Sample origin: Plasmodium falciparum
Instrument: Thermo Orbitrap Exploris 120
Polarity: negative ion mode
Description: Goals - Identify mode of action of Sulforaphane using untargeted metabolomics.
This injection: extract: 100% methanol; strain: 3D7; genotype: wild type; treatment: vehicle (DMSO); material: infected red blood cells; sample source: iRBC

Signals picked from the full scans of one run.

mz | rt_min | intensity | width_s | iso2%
531.384 | 18.15 | 9.5e5 | 16 | -
969.704 | 18.17 | 2.8e6 | 16 | -
956.692 | 18.18 | 2.0e6 | 16 | 13
225.161 | 18.21 | 2.7e7 | 26 | 1
517.368 | 18.21 | 2.3e6 | 16 | -
758.555 | 18.23 | 5.3e6 | 25 | -
116.934 | 18.23 | 4.7e6 | 5 | -
81.059 | 18.23 | 2.1e6 | 6 | -
716.524 | 18.23 | 1.2e6 | 39 | -
203.869 | 18.26 | 5.4e6 | 7 | -
114.936 | 18.27 | 1.2e7 | 17 | 44
205.867 | 18.29 | 5.1e6 | 19 | 22
203.869 | 18.34 | 5.6e6 | 14 | -
294.800 | 18.34 | 2.0e6 | 17 | -
214.833 | 18.35 | 2.2e6 | 31 | 33
296.798 | 18.37 | 8.4e5 | 16 | -
196.867 | 18.38 | 2.3e6 | 22 | -
285.799 | 18.38 | 1.5e6 | 19 | 43
292.802 | 18.38 | 1.5e6 | 16 | -
132.929 | 18.38 | 9.6e5 | 15 | -
487.306 | 18.40 | 2.6e6 | 11 | 30
194.869 | 18.40 | 2.4e6 | 20 | -
130.931 | 18.40 | 2.4e6 | 23 | -
283.801 | 18.40 | 1.1e6 | 19 | -
212.835 | 18.41 | 2.2e6 | 29 | -
303.765 | 18.41 | 9.5e5 | 19 | -
744.556 | 18.44 | 8.4e5 | 29 | -
294.765 | 18.46 | 1.0e6 | 16 | -
203.834 | 18.46 | 8.6e5 | 19 | -
205.832 | 18.49 | 8.1e5 | 19 | -
105.936 | 18.49 | 7.4e5 | 26 | -
166.054 | 18.56 | 1.3e6 | 12 | -
820.571 | 18.58 | 8.2e5 | 52 | -
848.603 | 18.58 | 7.9e5 | 76 | -
112.986 | 18.66 | 8.9e5 | 72 | -
166.054 | 18.85 | 1.3e6 | 17 | -
182.989 | 19.01 | 1.1e6 | 54 | -
551.285 | 19.04 | 2.7e6 | 13 | 28
166.054 | 19.04 | 1.3e6 | 18 | -
98.949 | 19.05 | 2.0e6 | 13 | -
114.936 | 19.18 | 9.7e5 | 11 | -
182.989 | 19.19 | 1.1e6 | 40 | -
166.054 | 19.34 | 1.2e6 | 5 | -
166.054 | 19.44 | 1.1e6 | 13 | -
166.054 | 19.65 | 1.1e6 | 8 | -
91.022 | 19.65 | 9.3e5 | 28 | -
166.054 | 19.90 | 1.1e6 | 19 | -
91.022 | 20.03 | 9.4e5 | 11 | -
166.054 | 20.08 | 1.0e6 | 4 | -
166.054 | 20.20 | 1.1e6 | 13 | -
166.054 | 20.58 | 9.5e5 | 5 | -
166.054 | 20.75 | 1.0e6 | 14 | -
